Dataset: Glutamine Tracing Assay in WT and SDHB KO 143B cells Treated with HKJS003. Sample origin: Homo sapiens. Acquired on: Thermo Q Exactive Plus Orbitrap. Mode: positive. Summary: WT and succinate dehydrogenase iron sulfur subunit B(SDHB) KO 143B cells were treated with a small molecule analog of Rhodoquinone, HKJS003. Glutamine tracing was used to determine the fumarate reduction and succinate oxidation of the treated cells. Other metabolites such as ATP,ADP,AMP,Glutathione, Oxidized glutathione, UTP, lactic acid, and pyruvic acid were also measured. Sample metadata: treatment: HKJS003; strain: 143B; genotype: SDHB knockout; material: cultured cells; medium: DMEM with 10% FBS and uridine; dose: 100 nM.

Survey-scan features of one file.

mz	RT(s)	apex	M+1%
140.038	260	1.7e5	-
465.206	260	8.3e4	-
257.113	260	7.2e4	-
455.186	260	5.1e4	-
74.095	260	4.1e4	-
132.166	260	3.0e4	-
147.169	260	2.6e4	-
134.027	261	3.4e5	-
88.022	261	1.9e5	-
197.129	261	7.9e4	-
433.204	261	5.4e4	-
167.154	261	4.6e4	-
137.071	261	4.1e4	-
260.072	262	3.8e5	12
443.225	262	1.1e5	-
105.045	262	8.9e4	-
231.080	262	3.4e4	-
89.060	262	3.3e4	-
215.103	262	3.3e4	-
96.064	262	2.7e4	-
285.124	264	7.2e4	-
98.023	264	6.4e4	-
258.108	264	4.5e4	-
213.123	264	4.4e4	-
108.081	264	3.0e4	-
90.055	265	4.6e5	-
140.071	265	9.9e4	-
220.093	265	7.4e4	-
265.085	265	5.4e4	-
113.048	265	5.3e4	-
219.134	265	4.9e4	-
319.284	265	3.0e4	-
105.063	265	2.8e4	-
223.108	265	2.8e4	-
79.022	267	3.6e5	-
112.051	267	1.8e5	-
485.191	267	5.8e4	-
180.102	267	4.4e4	-
304.074	267	4.4e4	-
241.180	267	4.2e4	-
